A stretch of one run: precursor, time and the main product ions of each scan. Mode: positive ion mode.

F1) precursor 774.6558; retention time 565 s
773.063	7%
772.602	19%
772.525	20%
771.608	17%
771.484	12%
770.600	11%
762.589	6%
760.606	8%
756.553	6%
186.073	8%
185.076	24%
184.073	100%
146.978	13%
124.998	7%

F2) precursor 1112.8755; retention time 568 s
783.596	5%
783.553	8%
758.556	24%
757.553	46%
756.548	100%
736.575	8%
735.578	16%
734.564	23%
698.480	10%
697.481	23%
574.484	7%
573.487	9%
185.081	5%
184.069	18%

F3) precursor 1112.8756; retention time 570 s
782.672	5%
758.564	8%
757.552	29%
756.551	100%
755.430	5%
754.529	4%
742.531	6%
735.577	8%
734.569	17%
698.479	8%
697.479	12%
573.490	6%
184.074	19%
146.983	4%

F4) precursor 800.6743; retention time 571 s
798.647	15%
798.530	15%
797.624	13%
796.617	20%
782.583	14%
760.578	12%
757.556	13%
739.482	12%
569.319	11%
551.503	11%
186.080	13%
185.077	43%
184.074	100%
146.980	15%

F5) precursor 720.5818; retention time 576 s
718.565	42%
718.457	5%
479.338	5%
415.201	5%
382.310	6%
311.259	5%
306.086	4%
291.244	6%
248.057	5%
215.145	5%
185.074	9%
184.073	100%
163.057	4%
125.001	10%

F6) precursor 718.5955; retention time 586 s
716.562	11%
716.468	8%
716.404	7%
715.773	8%
715.651	6%
715.449	11%
715.408	8%
710.689	6%
537.244	6%
287.141	6%
253.178	6%
185.078	14%
184.073	100%
125.001	8%

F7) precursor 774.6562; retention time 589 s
772.588	15%
772.511	23%
771.603	15%
771.486	19%
770.603	18%
760.577	13%
757.552	16%
756.555	8%
735.584	10%
699.484	8%
579.524	9%
185.074	11%
184.072	100%
146.983	14%

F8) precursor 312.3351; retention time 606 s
310.126	64%
309.138	72%
278.255	83%
270.285	81%
205.076	100%
196.130	62%
184.202	93%
177.103	97%
157.123	62%
155.941	78%
149.130	81%
144.136	72%
105.930	69%

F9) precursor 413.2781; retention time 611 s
411.266	40%
410.749	56%
406.238	42%
387.982	40%
364.700	48%
354.964	64%
302.151	36%
301.137	100%
282.737	37%
273.109	46%
220.938	41%
189.010	40%
171.006	48%
163.016	43%

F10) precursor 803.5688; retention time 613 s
800.668	5%
783.567	5%
782.579	5%
756.551	7%
624.511	4%
599.490	4%
577.509	5%
415.270	6%
414.267	21%
413.264	100%
301.143	10%
189.016	5%
184.076	12%
146.982	14%

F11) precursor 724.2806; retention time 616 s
722.476	13%
721.553	22%
720.606	11%
686.223	11%
685.231	73%
684.228	28%
684.171	11%
683.230	100%
667.209	20%
350.190	12%
243.994	13%
241.996	13%
184.072	33%
146.982	18%

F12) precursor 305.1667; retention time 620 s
303.154	100%
303.130	52%
303.101	67%
277.042	43%
263.069	43%
129.067	58%
123.021	57%

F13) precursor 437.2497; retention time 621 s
432.872	84%
426.813	68%
408.349	72%
367.204	72%
356.186	74%
333.172	72%
329.834	84%
313.164	97%
245.082	78%
239.160	88%
185.014	70%
167.017	100%
164.025	72%
155.097	93%

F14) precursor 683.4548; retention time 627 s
681.482	86%
681.405	76%
666.397	76%
649.369	98%
613.335	90%
558.372	71%
518.280	100%
455.353	85%
427.365	97%
275.039	78%
273.126	78%
256.978	91%
226.954	81%
184.889	71%

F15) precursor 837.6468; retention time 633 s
835.594	14%
834.590	16%
833.587	32%
782.571	25%
771.471	16%
767.596	13%
756.552	23%
650.527	21%
478.329	17%
441.246	13%
226.955	15%
185.075	13%
184.071	100%
146.983	34%

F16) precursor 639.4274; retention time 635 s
637.575	82%
637.364	68%
619.631	79%
614.445	64%
600.616	62%
596.353	61%
569.318	100%
567.321	61%
556.226	71%
393.205	65%
391.203	64%
384.811	86%
160.977	71%
156.021	64%

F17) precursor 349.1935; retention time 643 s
347.172	41%
347.132	100%
333.223	68%
297.944	53%
284.758	67%
211.204	79%
199.763	54%
195.123	83%
110.134	67%
103.046	68%

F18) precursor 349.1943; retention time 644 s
347.135	88%
345.245	93%
334.310	80%
330.133	95%
327.053	77%
305.262	77%
293.203	100%
265.960	91%
162.965	100%
154.089	79%

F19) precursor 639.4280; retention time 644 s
637.424	84%
637.373	58%
569.307	100%
305.154	56%
301.263	57%
287.140	52%
283.268	57%
271.150	58%
264.276	53%
253.270	63%
243.066	62%
229.107	70%
204.072	52%
185.122	63%

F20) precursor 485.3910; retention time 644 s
482.816	50%
482.254	100%
461.928	55%
442.338	62%
442.305	99%
441.295	100%
338.269	43%
326.286	92%
292.303	75%
263.100	41%
243.128	40%
158.939	40%
140.110	39%
125.000	43%

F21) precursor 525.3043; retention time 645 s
523.277	100%
517.901	61%
505.466	68%
490.818	61%
467.224	67%
459.276	61%
443.762	78%
434.839	64%
403.245	69%
381.342	64%
320.862	59%
221.208	62%
133.088	58%
121.066	59%

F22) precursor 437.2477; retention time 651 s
435.244	100%
434.244	86%
381.325	84%
343.749	76%
315.187	77%
241.075	92%
235.064	82%
231.818	90%
227.129	76%
201.925	90%
195.044	89%
163.013	74%
144.993	82%
139.011	82%

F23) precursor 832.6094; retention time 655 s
830.565	19%
774.496	19%
742.584	15%
651.515	28%
650.517	43%
649.516	92%
628.545	21%
627.530	24%
600.504	20%
489.234	18%
458.828	15%
341.297	25%
184.070	55%
146.982	100%

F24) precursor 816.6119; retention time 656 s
813.683	33%
813.613	30%
783.566	37%
782.561	54%
756.551	30%
633.533	33%
613.553	36%
577.517	30%
467.249	34%
443.303	37%
441.290	74%
395.346	38%
184.075	100%
146.981	95%

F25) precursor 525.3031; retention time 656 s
523.461	56%
523.269	70%
522.584	90%
522.305	100%
516.362	64%
455.744	85%
439.147	54%
395.717	75%
382.216	58%
313.759	63%
298.174	94%
236.994	69%
169.006	57%
111.077	57%

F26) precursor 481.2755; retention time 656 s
444.303	17%
442.305	42%
441.294	100%
439.134	19%
371.235	20%
347.166	22%
292.345	16%
291.224	18%
283.183	20%
265.957	28%
260.129	20%
248.214	31%
247.205	19%
155.066	24%

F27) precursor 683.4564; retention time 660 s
681.401	64%
679.493	100%
615.832	63%
614.554	61%
488.476	63%
436.230	79%
433.185	83%
431.200	65%
303.124	61%
298.044	63%
253.068	63%
250.268	76%
150.085	64%
133.088	82%

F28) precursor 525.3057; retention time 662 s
523.352	84%
523.229	73%
505.493	91%
457.219	91%
456.321	81%
455.310	82%
388.857	85%
356.131	100%
354.006	97%
288.910	72%
270.332	84%
269.260	76%
156.068	79%
133.088	81%

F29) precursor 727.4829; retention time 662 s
723.510	93%
713.666	93%
710.793	88%
686.432	100%
478.336	77%
431.104	69%
367.739	76%
359.216	77%
349.182	72%
347.174	71%
226.949	76%
216.095	76%
209.038	91%
122.099	83%

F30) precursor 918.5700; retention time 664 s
852.555	12%
851.561	14%
850.557	28%
785.583	21%
783.568	44%
782.570	100%
724.500	15%
723.496	20%
600.510	19%
599.508	19%
577.542	16%
577.505	16%
399.414	13%
146.983	19%

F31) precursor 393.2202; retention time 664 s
391.272	58%
391.211	58%
391.132	46%
390.888	63%
349.268	46%
340.937	41%
263.164	56%
253.789	58%
218.914	41%
172.114	43%
158.964	100%
150.023	62%
149.026	61%
96.081	52%

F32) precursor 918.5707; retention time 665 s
915.579	15%
851.552	15%
850.552	26%
784.562	16%
783.566	28%
782.567	100%
756.551	14%
725.502	12%
724.484	14%
723.488	17%
599.500	50%
577.520	37%
551.487	12%
146.980	27%

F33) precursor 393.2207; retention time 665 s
391.340	58%
391.253	61%
391.193	100%
390.192	67%
373.011	86%
340.977	86%
326.977	81%
235.107	72%
234.284	75%
226.955	74%
212.208	80%
191.078	57%

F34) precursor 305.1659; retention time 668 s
303.148	44%
303.137	30%
303.101	100%
302.369	22%
287.110	27%
275.040	34%
274.152	25%
265.149	41%
252.058	26%
236.247	27%
227.168	25%
178.860	30%
158.959	25%
150.912	33%

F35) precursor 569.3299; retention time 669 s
567.311	54%
566.317	85%
457.359	55%
430.905	84%
363.918	53%
331.163	58%
305.150	62%
267.841	69%
263.086	55%
243.053	65%
226.950	60%
205.107	52%
183.057	59%
158.961	100%

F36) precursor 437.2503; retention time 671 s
435.219	62%
434.116	74%
399.251	69%
397.218	78%
358.410	60%
349.174	79%
331.178	79%
313.171	71%
304.976	79%
177.122	100%
174.058	81%
162.993	91%
161.200	81%
159.979	78%

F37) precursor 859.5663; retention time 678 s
856.567	61%
856.333	57%
855.604	52%
783.560	85%
782.568	85%
633.392	59%
627.518	51%
551.511	51%
441.295	100%
294.932	58%
185.084	66%
158.964	71%
149.133	64%
148.056	63%

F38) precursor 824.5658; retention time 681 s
822.630	33%
822.555	29%
808.582	19%
758.549	22%
757.558	29%
756.553	92%
575.485	19%
574.487	35%
573.485	52%
552.502	33%
551.502	48%
441.230	37%
184.076	51%
146.982	100%

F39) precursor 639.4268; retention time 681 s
637.570	47%
637.384	57%
606.398	68%
598.804	48%
572.284	75%
570.308	55%
569.318	100%
557.015	46%
542.239	47%
361.176	46%
311.010	55%
283.261	48%
245.126	46%
217.950	55%

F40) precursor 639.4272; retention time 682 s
637.393	93%
637.339	100%
636.457	67%
617.589	51%
573.345	52%
569.309	89%
487.793	50%
367.410	50%
366.378	67%
261.126	67%
257.128	48%
229.007	48%
226.952	91%
213.110	50%

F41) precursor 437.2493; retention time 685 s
435.220	100%
434.201	35%
425.434	48%
418.882	39%
417.234	42%
372.158	40%
349.187	33%
318.782	38%
301.909	34%
277.142	35%
256.130	38%
239.167	36%
205.113	36%
195.072	34%

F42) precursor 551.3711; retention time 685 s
549.420	59%
549.368	51%
530.462	37%
503.312	36%
482.266	100%
481.258	45%
469.897	40%
367.068	54%
350.968	42%
349.193	40%
333.957	45%
288.155	50%
283.175	40%
199.091	37%

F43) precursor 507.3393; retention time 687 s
505.676	40%
505.421	36%
505.333	74%
504.332	35%
469.323	85%
463.408	36%
459.220	40%
441.300	40%
437.237	100%
317.212	40%
282.142	44%
258.153	36%
256.710	40%
166.086	43%

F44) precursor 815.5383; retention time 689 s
813.604	29%
813.514	26%
812.590	33%
782.569	43%
760.543	32%
757.583	48%
756.544	33%
588.015	24%
335.252	28%
329.128	27%
307.329	24%
185.080	44%
184.071	100%
148.982	25%

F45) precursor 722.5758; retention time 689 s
720.536	62%
720.431	54%
719.497	80%
719.379	79%
718.793	50%
710.650	53%
684.931	48%
653.563	95%
488.906	50%
347.181	48%
226.954	74%
203.055	50%
184.075	100%
111.079	54%

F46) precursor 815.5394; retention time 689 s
813.632	28%
813.510	21%
813.355	23%
812.604	22%
811.604	28%
809.590	25%
783.563	20%
671.409	20%
670.502	19%
626.525	22%
599.506	19%
450.323	19%
269.266	19%
184.074	100%

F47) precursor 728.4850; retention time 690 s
726.579	55%
726.011	47%
725.845	56%
665.511	97%
620.074	41%
492.948	38%
477.109	40%
383.251	43%
287.238	39%
247.239	40%
247.205	40%
226.967	40%
184.074	100%
173.109	41%

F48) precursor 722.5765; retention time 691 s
507.302	65%
447.904	85%
433.052	56%
413.299	58%
403.269	51%
362.929	59%
332.370	68%
295.193	48%
247.201	49%
231.129	50%
226.953	55%
203.058	58%
184.070	52%
146.981	100%

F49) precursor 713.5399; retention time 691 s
711.433	100%
710.463	39%
668.876	43%
649.436	37%
648.590	40%
643.548	38%
612.598	45%
563.368	37%
487.171	45%
442.874	41%
341.202	38%
308.374	44%
257.103	41%
232.092	49%

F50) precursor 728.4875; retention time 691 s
726.163	59%
725.504	87%
724.550	53%
683.402	52%
573.680	55%
463.242	100%
458.935	55%
449.290	55%
403.691	58%
370.821	60%
305.004	65%
294.940	54%
221.087	53%
215.119	66%

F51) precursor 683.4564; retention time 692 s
681.430	100%
669.586	71%
616.373	77%
615.491	84%
614.335	98%
614.164	77%
613.350	89%
597.332	73%
573.394	76%
554.436	71%
331.170	73%
290.101	73%
226.955	85%
188.076	76%

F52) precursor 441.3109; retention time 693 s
439.271	100%
438.240	76%
436.712	64%
424.254	59%
417.894	60%
371.160	52%
335.129	63%
321.139	60%
304.994	70%
299.157	53%
252.062	54%
245.114	52%
188.895	56%
177.109	53%

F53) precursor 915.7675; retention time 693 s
851.556	7%
850.562	13%
791.625	6%
783.574	13%
782.571	18%
724.489	13%
600.507	15%
599.499	20%
577.518	8%
470.366	42%
469.363	100%
265.247	10%
226.955	8%
146.983	10%

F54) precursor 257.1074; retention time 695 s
255.174	83%
255.112	78%
239.139	71%
237.159	71%
223.135	85%
219.088	78%
213.006	86%
208.796	62%
207.215	83%
195.133	93%
189.045	100%
186.094	69%
171.092	66%
135.016	64%

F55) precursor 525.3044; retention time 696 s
522.589	73%
522.380	51%
522.344	51%
522.310	63%
489.364	53%
477.392	54%
458.944	54%
451.489	50%
442.178	56%
281.931	50%
268.302	100%
254.252	52%
177.108	49%
149.023	57%

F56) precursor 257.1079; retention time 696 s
255.180	57%
255.120	73%
234.203	100%
187.054	70%
185.111	83%
184.108	71%
169.149	54%
167.084	73%
166.084	63%
159.100	69%
133.088	80%
112.930	84%
109.956	70%

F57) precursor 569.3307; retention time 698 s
566.339	45%
500.728	26%
434.943	25%
430.913	37%
428.247	24%
363.933	30%
362.926	51%
294.936	50%
268.295	38%
226.949	100%
224.099	31%
189.010	29%
158.964	55%
122.094	27%

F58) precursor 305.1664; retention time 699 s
303.139	69%
303.105	100%
303.076	37%
300.942	29%
263.158	39%
261.881	31%
247.171	33%
243.932	29%
214.140	42%
174.006	28%
169.827	37%
168.996	34%
134.095	34%
113.057	27%

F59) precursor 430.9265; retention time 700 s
429.373	24%
429.320	24%
429.175	17%
429.136	9%
428.391	9%
428.276	9%
397.243	8%
226.951	100%
223.112	9%
173.099	8%
173.076	22%
158.992	9%
158.967	12%
133.088	8%

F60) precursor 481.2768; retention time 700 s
479.258	46%
474.320	37%
467.370	30%
443.314	43%
442.304	55%
441.295	100%
423.218	32%
416.325	32%
359.143	35%
347.326	33%
291.231	43%
223.025	35%
189.016	32%
178.114	30%

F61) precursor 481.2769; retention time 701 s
478.294	36%
478.228	30%
453.217	41%
448.772	30%
442.306	45%
441.295	100%
437.361	30%
362.789	32%
362.763	31%
325.142	38%
289.082	35%
284.292	31%
257.933	44%
111.040	30%

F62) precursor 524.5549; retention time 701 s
522.603	34%
522.220	40%
521.339	24%
507.536	34%
378.028	22%
287.313	22%
286.306	39%
283.173	25%
279.166	22%
268.300	100%
261.804	23%
257.279	22%
193.130	27%
182.078	23%

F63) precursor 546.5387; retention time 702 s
544.389	50%
529.363	54%
511.086	36%
481.263	100%
480.161	34%
379.212	33%
355.227	37%
324.109	38%
315.164	36%
298.353	41%
243.153	37%
212.115	47%
138.972	47%
133.088	34%

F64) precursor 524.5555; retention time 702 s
522.587	20%
521.310	31%
521.261	17%
507.519	18%
506.533	29%
483.348	16%
455.757	16%
319.953	20%
287.751	19%
286.320	18%
268.298	100%
226.948	17%
214.035	16%
156.063	16%

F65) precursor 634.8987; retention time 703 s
632.627	100%
631.257	32%
569.304	58%
563.457	39%
498.897	56%
430.913	38%
362.929	37%
291.241	27%
267.279	50%
266.281	34%
217.149	25%
161.023	27%
158.961	28%
122.097	24%

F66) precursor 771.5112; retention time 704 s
768.583	37%
761.838	20%
761.590	25%
760.583	46%
756.536	42%
634.868	43%
546.323	19%
448.278	20%
226.946	59%
184.072	100%
158.964	19%
152.954	24%
146.980	39%
122.092	20%

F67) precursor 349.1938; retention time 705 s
347.251	43%
347.152	100%
347.129	81%
346.177	59%
307.144	42%
201.832	44%
167.015	57%
140.989	36%
133.088	57%

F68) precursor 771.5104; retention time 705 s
769.608	33%
769.435	30%
761.614	26%
760.602	37%
623.745	25%
577.518	36%
513.896	29%
295.199	27%
279.129	25%
226.952	45%
209.041	29%
185.097	27%
184.072	100%
125.140	27%

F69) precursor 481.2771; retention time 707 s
479.247	38%
479.166	23%
478.163	21%
442.301	75%
441.304	44%
439.652	20%
414.189	21%
412.333	30%
411.325	100%
395.144	27%
337.033	22%
327.305	27%
236.783	26%
173.078	20%

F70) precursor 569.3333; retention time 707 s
567.325	60%
567.283	41%
566.442	41%
525.533	59%
524.540	57%
481.204	46%
452.368	44%
451.685	45%
363.931	40%
294.933	40%
268.298	67%
227.199	67%
226.951	100%
158.964	43%

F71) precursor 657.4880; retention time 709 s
655.860	8%
655.601	8%
655.518	9%
655.362	9%
654.608	25%
653.686	10%
634.404	9%
590.482	50%
589.477	100%
568.825	9%
529.423	8%
391.199	8%
384.179	9%
291.186	8%

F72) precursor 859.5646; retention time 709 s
857.941	33%
836.043	30%
664.740	34%
590.344	29%
580.044	29%
551.500	31%
530.911	30%
442.290	29%
441.298	40%
428.275	30%
226.949	100%
184.069	59%
158.967	30%
146.980	55%

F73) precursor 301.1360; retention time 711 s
299.208	42%
299.184	83%
299.108	100%
289.169	67%
284.171	50%
283.172	67%
254.868	43%
239.145	42%
219.167	57%
204.169	50%
198.082	44%
165.018	73%
126.144	42%
113.063	57%

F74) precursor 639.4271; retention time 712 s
637.378	65%
636.380	55%
623.465	48%
594.906	42%
569.319	100%
559.558	51%
553.288	52%
432.398	44%
430.944	45%
383.275	42%
366.275	47%
313.270	65%
310.310	44%
215.090	45%

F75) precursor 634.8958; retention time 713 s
633.109	57%
632.631	36%
632.102	41%
631.376	27%
631.107	27%
569.316	50%
463.301	28%
430.913	75%
362.922	40%
266.282	71%
226.952	100%
164.082	24%
158.965	48%
137.853	30%

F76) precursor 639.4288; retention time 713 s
637.388	99%
636.636	62%
625.168	50%
570.487	48%
569.318	82%
511.239	56%
431.261	49%
287.149	50%
284.268	53%
279.232	48%
277.225	49%
226.946	97%
185.076	100%
158.163	45%

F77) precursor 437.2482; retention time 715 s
435.514	83%
435.348	44%
435.319	83%
435.223	100%
434.356	47%
416.158	53%
393.251	45%
363.103	47%
349.948	51%
304.962	50%
300.921	59%
265.165	42%
237.107	49%
173.091	57%

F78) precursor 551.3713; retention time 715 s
504.267	65%
481.271	61%
441.287	61%
435.082	72%
399.294	61%
381.147	64%
307.162	62%
298.345	100%
266.281	72%
186.103	64%
186.084	63%
181.089	69%
136.120	64%
98.997	68%

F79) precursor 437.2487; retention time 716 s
435.352	40%
435.209	100%
434.751	50%
411.153	38%
367.708	49%
367.068	39%
365.058	49%
328.071	43%
326.944	39%
321.139	39%
301.004	41%
286.880	41%
281.167	50%
242.907	37%

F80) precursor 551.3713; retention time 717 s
549.203	23%
547.835	19%
540.345	26%
486.274	23%
481.263	100%
407.193	19%
349.133	25%
298.347	32%
271.156	19%
266.288	40%
243.932	30%
226.946	21%
199.058	21%
196.777	22%

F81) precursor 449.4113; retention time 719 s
447.287	100%
447.215	51%
447.181	46%
447.147	45%
447.111	79%
389.199	39%
382.308	43%
381.303	74%
366.147	51%
363.168	39%
273.215	39%
243.948	48%
242.926	39%
142.062	41%

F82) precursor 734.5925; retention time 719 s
731.436	5%
721.635	3%
668.547	7%
667.510	4%
397.259	3%
303.117	3%
279.176	3%
220.147	3%
187.149	3%
185.077	6%
184.073	100%
179.814	3%
129.987	4%
104.109	4%

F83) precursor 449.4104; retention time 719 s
447.298	65%
447.269	51%
447.183	100%
446.781	34%
381.305	58%
356.270	35%
324.192	34%
311.923	42%
256.070	38%
243.938	42%
231.089	39%
226.946	48%
153.088	43%
123.123	40%

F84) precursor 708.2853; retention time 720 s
706.472	19%
669.235	62%
668.245	33%
667.242	100%
653.206	22%
652.206	21%
651.202	48%
641.521	35%
551.339	32%
435.242	29%
386.262	21%
335.064	22%
301.021	22%
166.045	25%

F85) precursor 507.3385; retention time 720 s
505.330	46%
504.276	36%
492.481	69%
465.746	33%
464.458	32%
462.475	76%
439.247	34%
438.241	36%
437.239	78%
433.330	34%
264.268	100%
239.149	36%
236.238	64%
224.237	33%

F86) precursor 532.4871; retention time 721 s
530.943	54%
530.312	58%
529.319	100%
507.817	64%
463.237	54%
377.176	59%
362.917	66%
357.142	54%
218.150	67%
200.109	69%
173.138	70%
151.032	60%
136.114	53%
108.078	54%

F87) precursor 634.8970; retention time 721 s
633.115	31%
632.280	31%
618.416	37%
569.322	43%
565.281	29%
498.905	31%
431.924	30%
430.914	48%
362.929	68%
333.223	26%
266.282	53%
226.950	100%
160.967	29%
158.963	35%

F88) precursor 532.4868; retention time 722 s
530.307	43%
529.822	100%
528.480	31%
523.261	27%
514.464	30%
502.438	27%
489.804	35%
463.279	30%
326.901	32%
269.234	31%
234.836	28%
158.965	29%
150.980	27%
98.057	29%

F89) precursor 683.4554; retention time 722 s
681.281	23%
680.417	41%
680.372	23%
645.350	22%
638.339	22%
616.500	29%
615.491	100%
614.370	22%
613.349	24%
595.405	23%
396.267	25%
348.179	22%
243.124	22%
158.969	36%

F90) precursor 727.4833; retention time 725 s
725.866	80%
725.656	69%
725.502	68%
724.650	84%
707.137	73%
686.443	90%
663.477	65%
657.505	65%
634.870	100%
592.447	65%
558.231	72%
431.165	66%
397.218	69%
177.108	65%

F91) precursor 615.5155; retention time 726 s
613.523	15%
613.340	100%
612.479	14%
612.277	13%
595.527	28%
594.522	14%
585.351	14%
356.080	14%
304.980	15%
282.278	18%
265.273	29%
264.268	26%
209.035	14%
198.043	16%

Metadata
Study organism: Homo sapiens
Acquired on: maXis
Study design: Tandem MS dataset of lung samples from cystic fibrosis patients, extracted with ethyl acetate or methanol. The design compares the two extraction solvents across samples.
Preparation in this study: Samples extracted with ethyl acetate or methanol; analysed by LC-MS/MS on a maXis qTOF instrument.
Sample: clinical group: cystic fibrosis; extract: ethyl acetate
Dataset: Lung cysticFibrosis tandemMS
